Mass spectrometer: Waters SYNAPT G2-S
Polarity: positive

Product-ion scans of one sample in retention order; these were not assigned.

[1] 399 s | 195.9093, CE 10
156.963 / 1.000, 62.984 / 0.737, 63.079 / 0.737, 191.106 / 0.737

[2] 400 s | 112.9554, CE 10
65.180 / 1.000, 82.860 / 0.851, 51.588 / 0.750, 58.088 / 0.750, 58.583 / 0.700

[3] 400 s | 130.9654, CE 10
96.978 / 1.000, 56.308 / 0.696, 84.282 / 0.696, 89.929 / 0.652, 92.453 / 0.652, 62.473 / 0.645, 76.041 / 0.642, 100.370 / 0.609

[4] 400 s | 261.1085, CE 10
211.110 / 1.000, 84.907 / 0.500, 157.897 / 0.474, 111.905 / 0.395, 153.172 / 0.395, 92.035 / 0.368, 200.918 / 0.368

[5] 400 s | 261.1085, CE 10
111.892 / 1.000, 138.984 / 0.917, 187.041 / 0.417, 93.056 / 0.389

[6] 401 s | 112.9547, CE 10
71.527 / 1.000, 83.502 / 1.000, 50.688 / 0.500, 62.431 / 0.500, 63.802 / 0.467, 96.442 / 0.467

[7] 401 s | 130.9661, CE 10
119.301 / 1.000, 123.091 / 0.696, 112.545 / 0.652, 127.169 / 0.652, 73.604 / 0.631, 66.725 / 0.609, 80.711 / 0.609

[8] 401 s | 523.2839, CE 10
280.726 / 1.000, 447.229 / 0.704, 523.282 / 0.309, 501.761 / 0.271, 236.834 / 0.173, 282.773 / 0.173, 319.882 / 0.173

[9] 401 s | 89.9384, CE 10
84.408 / 1.000, 85.135 / 0.667, 84.545 / 0.616, 67.484 / 0.411, 68.930 / 0.385, 87.219 / 0.385, 65.088 / 0.359, 78.716 / 0.359

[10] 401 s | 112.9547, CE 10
110.328 / 1.000, 102.987 / 0.882

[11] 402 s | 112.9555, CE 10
68.277 / 1.000

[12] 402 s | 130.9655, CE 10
126.996 / 1.000, 72.291 / 0.667, 70.784 / 0.625, 80.674 / 0.625, 82.268 / 0.613

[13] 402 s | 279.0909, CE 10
201.043 / 1.000, 129.068 / 0.554, 146.901 / 0.359, 171.035 / 0.250, 258.715 / 0.250, 279.095 / 0.241, 190.886 / 0.228, 112.974 / 0.180, 95.938 / 0.174, 202.047 / 0.163

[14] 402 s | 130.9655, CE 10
117.959 / 1.000, 76.034 / 0.883, 105.067 / 0.883, 111.860 / 0.883

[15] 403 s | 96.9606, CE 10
63.177 / 1.000, 86.472 / 0.958, 58.901 / 0.790, 77.646 / 0.790

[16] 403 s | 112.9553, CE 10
65.839 / 1.000, 110.052 / 0.767

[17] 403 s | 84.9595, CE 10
70.993 / 1.000, 64.990 / 0.941, 78.237 / 0.941, 68.679 / 0.882, 57.761 / 0.824

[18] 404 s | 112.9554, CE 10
71.143 / 1.000, 92.223 / 0.663, 70.296 / 0.546, 91.616 / 0.546, 109.784 / 0.546

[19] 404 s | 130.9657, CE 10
69.355 / 1.000, 57.717 / 0.046, 69.389 / 0.042, 67.541 / 0.020, 107.438 / 0.019, 91.816 / 0.018, 67.126 / 0.017

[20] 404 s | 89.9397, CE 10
73.380 / 1.000

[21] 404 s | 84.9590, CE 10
75.097 / 1.000, 81.943 / 1.000, 72.780 / 0.996, 76.890 / 0.933

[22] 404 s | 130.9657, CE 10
110.543 / 1.000, 56.856 / 0.652, 57.754 / 0.609, 59.064 / 0.609, 61.351 / 0.609, 64.169 / 0.609, 64.974 / 0.609, 66.483 / 0.609, 71.245 / 0.609

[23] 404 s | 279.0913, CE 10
279.089 / 1.000, 151.922 / 0.463, 201.045 / 0.388, 174.089 / 0.313, 202.050 / 0.224, 182.124 / 0.179, 172.861 / 0.172, 205.867 / 0.142, 66.097 / 0.111, 118.033 / 0.105

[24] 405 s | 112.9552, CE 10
74.906 / 1.000, 54.266 / 0.348, 78.686 / 0.143, 67.465 / 0.134, 63.671 / 0.132

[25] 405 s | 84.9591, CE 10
60.851 / 1.000, 70.643 / 1.000, 72.041 / 1.000, 79.674 / 1.000

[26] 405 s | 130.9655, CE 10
115.962 / 1.000, 55.467 / 0.536, 69.643 / 0.536, 80.874 / 0.536, 50.967 / 0.500

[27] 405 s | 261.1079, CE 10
95.087 / 1.000, 261.107 / 0.975, 113.908 / 0.585, 83.005 / 0.575, 106.996 / 0.546, 163.181 / 0.546

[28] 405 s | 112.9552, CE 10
68.475 / 1.000, 78.237 / 1.000, 97.620 / 1.000, 69.735 / 0.938, 71.153 / 0.938, 84.095 / 0.938, 56.835 / 0.875

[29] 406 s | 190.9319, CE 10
151.846 / 1.000, 119.969 / 0.658, 163.853 / 0.544, 61.025 / 0.405, 174.201 / 0.238, 69.980 / 0.215, 67.953 / 0.203, 110.946 / 0.198, 55.063 / 0.190, 63.912 / 0.177, 170.182 / 0.177

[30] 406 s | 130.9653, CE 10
71.930 / 1.000, 74.937 / 0.593, 61.057 / 0.556, 78.982 / 0.519

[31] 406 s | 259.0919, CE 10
241.188 / 1.000, 201.883 / 0.412, 117.067 / 0.333, 91.974 / 0.314, 111.892 / 0.314, 52.047 / 0.294, 114.052 / 0.294, 122.118 / 0.294, 56.065 / 0.274, 113.104 / 0.274

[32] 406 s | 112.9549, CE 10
99.012 / 1.000, 66.613 / 0.790, 69.590 / 0.790, 73.979 / 0.737, 74.204 / 0.737, 81.381 / 0.737

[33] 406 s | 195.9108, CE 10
128.061 / 1.000, 114.029 / 0.471, 74.072 / 0.412, 161.802 / 0.412

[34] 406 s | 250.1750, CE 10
192.932 / 1.000, 201.930 / 0.960, 157.894 / 0.880, 150.904 / 0.836, 163.085 / 0.760, 209.931 / 0.660, 132.905 / 0.620, 167.916 / 0.600, 171.852 / 0.540, 149.906 / 0.340, 92.871 / 0.300, 247.264 / 0.300, 52.935 / 0.296, 208.944 / 0.280, 225.254 / 0.280

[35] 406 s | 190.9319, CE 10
117.940 / 1.000, 119.046 / 0.722, 51.868 / 0.615

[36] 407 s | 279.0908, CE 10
73.026 / 1.000, 279.090 / 0.518, 201.042 / 0.104, 77.040 / 0.044, 73.062 / 0.038, 237.960 / 0.022, 103.012 / 0.021, 180.049 / 0.021, 220.877 / 0.021

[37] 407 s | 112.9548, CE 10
69.034 / 1.000, 65.463 / 0.366, 72.237 / 0.342

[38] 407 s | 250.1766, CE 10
190.934 / 1.000, 169.907 / 0.486, 167.918 / 0.400, 149.904 / 0.362, 171.836 / 0.247, 209.116 / 0.180, 104.054 / 0.143, 127.092 / 0.143, 127.998 / 0.143, 208.158 / 0.133

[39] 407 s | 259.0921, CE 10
228.136 / 1.000, 199.094 / 0.059, 259.094 / 0.051, 157.901 / 0.045, 228.197 / 0.045, 228.157 / 0.037, 89.939 / 0.030, 134.946 / 0.021, 84.047 / 0.020, 162.178 / 0.020, 185.911 / 0.020, 120.978 / 0.019

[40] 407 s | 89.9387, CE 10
71.665 / 1.000, 71.699 / 0.044, 71.599 / 0.041, 73.597 / 0.039, 78.003 / 0.039, 81.351 / 0.036

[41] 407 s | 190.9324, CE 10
186.258 / 1.000, 57.118 / 0.810, 123.705 / 0.762, 141.071 / 0.762, 52.773 / 0.714, 63.410 / 0.714, 72.936 / 0.714, 86.474 / 0.714, 111.698 / 0.714, 118.792 / 0.714, 135.457 / 0.714, 156.222 / 0.714, 97.171 / 0.714, 60.547 / 0.712, 67.642 / 0.667, 75.196 / 0.667, 164.509 / 0.667, 171.451 / 0.667

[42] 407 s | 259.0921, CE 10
108.846 / 1.000, 111.125 / 0.750, 189.865 / 0.750, 197.141 / 0.750, 227.198 / 0.700

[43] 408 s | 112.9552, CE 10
66.431 / 1.000, 59.357 / 0.576, 61.608 / 0.541, 65.456 / 0.541, 75.688 / 0.541, 64.029 / 0.504, 92.160 / 0.504, 109.609 / 0.504, 111.451 / 0.504

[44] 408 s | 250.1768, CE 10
158.890 / 1.000, 149.901 / 0.790, 169.913 / 0.579, 225.863 / 0.404, 169.902 / 0.351, 132.902 / 0.263, 210.912 / 0.263, 216.751 / 0.263, 227.164 / 0.263

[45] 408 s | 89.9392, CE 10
60.692 / 1.000, 51.254 / 0.651, 70.574 / 0.372

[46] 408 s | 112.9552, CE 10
70.999 / 1.000, 109.631 / 0.593, 78.254 / 0.519, 109.371 / 0.519

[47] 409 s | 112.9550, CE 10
75.274 / 1.000, 69.692 / 0.842, 66.460 / 0.790, 69.306 / 0.790, 107.158 / 0.790, 60.793 / 0.737, 74.806 / 0.737

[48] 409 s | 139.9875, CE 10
83.020 / 1.000, 98.961 / 0.379, 105.071 / 0.172, 118.002 / 0.172

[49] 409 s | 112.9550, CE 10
53.726 / 1.000, 58.825 / 0.948, 52.397 / 0.771, 69.503 / 0.771, 77.603 / 0.771, 55.103 / 0.719, 76.131 / 0.719, 85.353 / 0.719, 98.924 / 0.719

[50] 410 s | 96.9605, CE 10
76.428 / 1.000, 66.274 / 0.682, 68.192 / 0.682, 88.499 / 0.636, 93.490 / 0.636

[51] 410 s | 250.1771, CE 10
214.779 / 1.000, 163.112 / 0.765, 208.071 / 0.745, 211.040 / 0.686, 246.847 / 0.647, 149.904 / 0.569, 167.914 / 0.529, 74.042 / 0.294, 187.109 / 0.294, 132.904 / 0.274, 244.883 / 0.274

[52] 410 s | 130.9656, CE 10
76.544 / 1.000, 110.481 / 0.276, 125.036 / 0.197, 81.638 / 0.196, 59.774 / 0.184, 81.121 / 0.184, 112.389 / 0.184, 123.754 / 0.184

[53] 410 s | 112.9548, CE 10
72.506 / 1.000, 62.466 / 0.677, 55.747 / 0.634, 62.001 / 0.634, 71.958 / 0.634, 108.760 / 0.634, 82.442 / 0.592, 106.896 / 0.592

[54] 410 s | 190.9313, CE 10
122.070 / 1.000, 67.054 / 0.760, 135.045 / 0.756, 127.047 / 0.680, 104.894 / 0.600, 151.145 / 0.600, 161.094 / 0.600, 85.951 / 0.560, 90.879 / 0.560

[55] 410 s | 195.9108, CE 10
146.773 / 1.000, 66.329 / 0.652

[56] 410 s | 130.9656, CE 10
103.018 / 1.000, 62.394 / 0.792, 69.912 / 0.667, 64.592 / 0.625, 74.854 / 0.625, 93.306 / 0.625, 101.392 / 0.625, 55.739 / 0.583, 77.766 / 0.583

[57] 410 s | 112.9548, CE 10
77.322 / 1.000, 55.929 / 0.800, 70.475 / 0.697, 51.580 / 0.653, 66.305 / 0.500, 107.700 / 0.500, 50.023 / 0.494, 95.240 / 0.487, 51.588 / 0.467

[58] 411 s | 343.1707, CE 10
136.041 / 1.000, 297.166 / 0.134, 343.170 / 0.124, 220.818 / 0.086, 328.055 / 0.086

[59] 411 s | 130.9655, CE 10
94.965 / 1.000, 105.068 / 0.408, 96.135 / 0.326, 115.971 / 0.326, 73.030 / 0.306, 105.146 / 0.306

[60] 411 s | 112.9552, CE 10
51.977 / 1.000, 63.932 / 1.000, 76.993 / 1.000, 56.972 / 0.970
